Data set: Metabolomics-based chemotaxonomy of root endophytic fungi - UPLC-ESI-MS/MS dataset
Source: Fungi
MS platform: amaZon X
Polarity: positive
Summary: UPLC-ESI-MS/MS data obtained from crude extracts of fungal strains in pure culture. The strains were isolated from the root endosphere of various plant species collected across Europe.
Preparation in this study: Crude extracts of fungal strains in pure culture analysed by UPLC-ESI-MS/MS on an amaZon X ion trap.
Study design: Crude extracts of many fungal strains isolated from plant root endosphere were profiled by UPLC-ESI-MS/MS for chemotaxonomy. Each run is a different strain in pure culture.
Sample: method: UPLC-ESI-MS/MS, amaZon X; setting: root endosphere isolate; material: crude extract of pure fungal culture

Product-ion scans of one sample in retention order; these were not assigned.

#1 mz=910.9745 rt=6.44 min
mz:748.418 int:100
mz:764.400 int:77
mz:749.420 int:40
mz:850.455 int:38
mz:765.387 int:38
mz:398.305 int:35
mz:851.505 int:19
mz:750.380 int:13
mz:766.417 int:11
mz:765.548 int:6
mz:852.451 int:5
mz:399.383 int:5
mz:688.453 int:4
mz:800.897 int:4
mz:380.283 int:4
mz:891.155 int:4
mz:904.647 int:3
mz:873.071 int:3
mz:847.054 int:3
mz:879.710 int:3
mz:704.328 int:3
mz:810.570 int:3
mz:381.392 int:3
mz:865.227 int:3
mz:781.084 int:3
mz:731.772 int:2
mz:891.604 int:2
mz:487.022 int:2
mz:846.058 int:2
mz:723.274 int:2
mz:891.989 int:2
mz:690.587 int:2
mz:866.148 int:2
mz:768.428 int:2
mz:861.178 int:2
mz:752.584 int:2

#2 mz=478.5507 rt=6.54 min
mz:380.298 int:100
mz:398.318 int:57
mz:381.277 int:30
mz:399.295 int:16
mz:382.293 int:4
mz:461.159 int:3
mz:460.226 int:3
mz:400.308 int:3
mz:459.232 int:2
mz:430.990 int:1

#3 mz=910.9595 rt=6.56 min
mz:748.412 int:100
mz:764.376 int:96
mz:765.420 int:66
mz:850.441 int:55
mz:749.434 int:43
mz:851.525 int:25
mz:398.325 int:17
mz:766.424 int:16
mz:750.436 int:13
mz:864.809 int:9
mz:399.348 int:9
mz:884.179 int:9
mz:908.385 int:9
mz:891.209 int:8
mz:892.106 int:8
mz:874.855 int:7
mz:697.246 int:6
mz:837.741 int:6
mz:380.316 int:6
mz:872.976 int:6
mz:748.772 int:6
mz:890.747 int:6
mz:870.048 int:6
mz:692.768 int:5
mz:863.004 int:5
mz:893.165 int:5
mz:749.811 int:5
mz:367.209 int:5
mz:852.674 int:5
mz:825.785 int:5
mz:846.192 int:5
mz:545.961 int:5
mz:863.767 int:4
mz:853.973 int:4
mz:602.368 int:4
mz:576.991 int:4

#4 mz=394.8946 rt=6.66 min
mz:166.169 int:100
mz:164.145 int:93
mz:381.300 int:79
mz:377.193 int:69
mz:380.260 int:67
mz:379.264 int:57
mz:255.068 int:53
mz:150.135 int:53
mz:378.314 int:51
mz:375.165 int:51
mz:162.039 int:49
mz:143.092 int:47
mz:267.072 int:45
mz:376.254 int:43
mz:152.180 int:35
mz:157.080 int:35
mz:141.975 int:35
mz:350.929 int:33
mz:349.035 int:31
mz:173.078 int:31
mz:368.282 int:31
mz:238.069 int:30
mz:193.075 int:30
mz:129.102 int:30
mz:325.315 int:29
mz:169.190 int:29
mz:348.143 int:29
mz:171.079 int:27
mz:165.127 int:27
mz:192.100 int:25
mz:155.007 int:24
mz:339.147 int:24
mz:178.214 int:23
mz:166.991 int:23
mz:156.043 int:23
mz:268.150 int:22

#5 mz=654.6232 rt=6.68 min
mz:636.359 int:100
mz:637.362 int:30
mz:522.318 int:30
mz:326.182 int:18
mz:411.217 int:16
mz:540.265 int:12
mz:409.234 int:10
mz:523.286 int:9
mz:439.290 int:9
mz:541.300 int:9
mz:410.219 int:8
mz:618.361 int:7
mz:428.295 int:7
mz:329.274 int:7
mz:427.320 int:6
mz:310.109 int:6
mz:227.127 int:6
mz:327.158 int:6
mz:394.237 int:6
mz:408.993 int:5
mz:440.285 int:5
mz:619.336 int:5
mz:638.349 int:5
mz:281.230 int:5
mz:381.162 int:4
mz:609.473 int:4
mz:340.205 int:4
mz:267.157 int:3
mz:477.360 int:3
mz:581.188 int:3
mz:311.084 int:3
mz:199.216 int:3
mz:411.493 int:3
mz:524.275 int:3
mz:412.241 int:3
mz:495.196 int:3

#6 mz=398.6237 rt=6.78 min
mz:327.182 int:100
mz:157.050 int:52
mz:253.113 int:51
mz:383.308 int:51
mz:225.053 int:42
mz:380.351 int:39
mz:159.199 int:25
mz:143.076 int:23
mz:216.991 int:22
mz:198.233 int:22
mz:171.022 int:20
mz:144.950 int:20
mz:145.165 int:17
mz:254.147 int:17
mz:196.053 int:16
mz:147.137 int:15
mz:382.370 int:14
mz:131.018 int:14
mz:169.028 int:14
mz:271.166 int:13
mz:169.214 int:12
mz:326.085 int:11
mz:197.240 int:10
mz:173.147 int:10
mz:150.178 int:9
mz:147.834 int:9
mz:265.272 int:9
mz:181.147 int:9
mz:381.241 int:8
mz:328.178 int:8
mz:183.078 int:8
mz:127.985 int:8
mz:382.147 int:8
mz:210.209 int:8
mz:167.896 int:7
mz:140.960 int:7

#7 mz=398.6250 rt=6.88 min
mz:396.276 int:100
mz:327.269 int:90
mz:157.113 int:81
mz:159.098 int:52
mz:253.161 int:49
mz:380.321 int:44
mz:383.234 int:43
mz:382.213 int:40
mz:126.154 int:30
mz:171.172 int:29
mz:328.275 int:28
mz:145.110 int:27
mz:211.150 int:27
mz:197.166 int:23
mz:147.189 int:22
mz:143.112 int:21
mz:133.130 int:20
mz:183.069 int:18
mz:185.102 int:16
mz:155.048 int:16
mz:368.211 int:16
mz:384.297 int:15
mz:142.029 int:12
mz:121.143 int:12
mz:169.119 int:12
mz:131.155 int:11
mz:199.208 int:10
mz:382.336 int:10
mz:173.116 int:10
mz:271.123 int:10
mz:209.084 int:9
mz:150.119 int:9
mz:213.115 int:9
mz:115.038 int:9
mz:172.132 int:8
mz:117.044 int:8

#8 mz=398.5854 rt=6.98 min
mz:368.130 int:100
mz:327.254 int:44
mz:383.312 int:19
mz:396.281 int:18
mz:225.104 int:17
mz:157.125 int:17
mz:253.186 int:16
mz:197.193 int:14
mz:126.105 int:13
mz:382.214 int:13
mz:143.086 int:12
mz:159.097 int:11
mz:171.088 int:11
mz:369.093 int:10
mz:380.236 int:9
mz:211.174 int:9
mz:119.121 int:8
mz:169.144 int:8
mz:242.113 int:7
mz:133.098 int:7
mz:173.021 int:6
mz:182.994 int:6
mz:145.059 int:5
mz:154.996 int:5
mz:349.366 int:5
mz:161.093 int:5
mz:199.106 int:4
mz:167.096 int:4
mz:147.104 int:4
mz:238.054 int:4
mz:325.153 int:4
mz:328.182 int:4
mz:153.022 int:4
mz:209.210 int:4
mz:354.272 int:4
mz:259.146 int:3

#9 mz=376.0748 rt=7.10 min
mz:203.198 int:100
mz:357.091 int:88
mz:358.215 int:86
mz:340.169 int:85
mz:318.021 int:85
mz:161.157 int:84
mz:290.085 int:71
mz:174.115 int:62
mz:346.135 int:55
mz:330.132 int:49
mz:271.037 int:47
mz:291.214 int:45
mz:316.292 int:39
mz:149.150 int:38
mz:173.104 int:37
mz:332.258 int:35
mz:359.156 int:34
mz:211.168 int:34
mz:356.119 int:33
mz:363.211 int:27
mz:239.221 int:26
mz:300.068 int:25
mz:279.179 int:24
mz:130.037 int:23
mz:182.073 int:22
mz:329.196 int:22
mz:166.053 int:20
mz:225.196 int:19
mz:328.162 int:19
mz:265.080 int:19
mz:151.116 int:18
mz:142.131 int:18
mz:186.193 int:18
mz:155.066 int:18
mz:182.991 int:17
mz:201.100 int:17

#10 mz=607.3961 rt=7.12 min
mz:589.258 int:100
mz:590.304 int:30
mz:588.067 int:22
mz:428.078 int:17
mz:591.219 int:8
mz:562.076 int:5
mz:511.988 int:5
mz:508.919 int:5
mz:543.041 int:4
mz:455.244 int:4
mz:588.654 int:4
mz:426.126 int:4
mz:545.199 int:4
mz:572.027 int:3
mz:563.129 int:3
mz:562.542 int:3
mz:564.527 int:3
mz:347.014 int:3
mz:570.027 int:3
mz:494.224 int:3
mz:559.245 int:3
mz:398.078 int:3
mz:529.910 int:3
mz:301.140 int:3
mz:571.154 int:3
mz:394.108 int:3
mz:477.231 int:3
mz:508.217 int:3
mz:579.298 int:3
mz:574.222 int:3
mz:253.226 int:3
mz:547.114 int:3
mz:546.102 int:3
mz:277.084 int:3
mz:553.114 int:3
mz:393.123 int:3

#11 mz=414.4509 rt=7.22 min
mz:396.279 int:100
mz:150.137 int:86
mz:382.307 int:59
mz:204.139 int:55
mz:397.303 int:24
mz:383.234 int:18
mz:412.401 int:9
mz:151.072 int:7
mz:253.233 int:5
mz:406.178 int:5
mz:173.202 int:5
mz:178.224 int:5
mz:157.073 int:4
mz:354.396 int:4
mz:145.991 int:4
mz:183.120 int:4
mz:259.206 int:4
mz:191.209 int:4
mz:177.178 int:4
mz:326.245 int:3
mz:369.188 int:3
mz:367.786 int:3
mz:378.213 int:3
mz:369.839 int:3
mz:187.056 int:3
mz:158.990 int:3
mz:385.117 int:3
mz:337.147 int:3
mz:380.341 int:3
mz:158.199 int:3
mz:325.178 int:3
mz:189.053 int:3
mz:244.105 int:3
mz:266.219 int:3
mz:399.716 int:2
mz:352.334 int:2

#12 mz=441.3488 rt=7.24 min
mz:423.250 int:100
mz:424.247 int:40
mz:405.234 int:32
mz:422.203 int:24
mz:421.228 int:16
mz:406.236 int:12
mz:387.298 int:9
mz:215.109 int:9
mz:309.187 int:9
mz:261.157 int:8
mz:377.305 int:8
mz:353.141 int:8
mz:395.240 int:7
mz:335.158 int:7
mz:281.130 int:7
mz:164.166 int:7
mz:425.283 int:7
mz:291.178 int:6
mz:317.151 int:6
mz:323.165 int:6
mz:325.198 int:6
mz:404.265 int:6
mz:202.134 int:4
mz:386.194 int:4
mz:369.277 int:4
mz:381.255 int:4
mz:403.189 int:4
mz:343.112 int:4
mz:216.100 int:4
mz:185.129 int:4
mz:289.116 int:4
mz:361.240 int:4
mz:347.277 int:4
mz:305.143 int:4
mz:311.141 int:4
mz:341.219 int:4
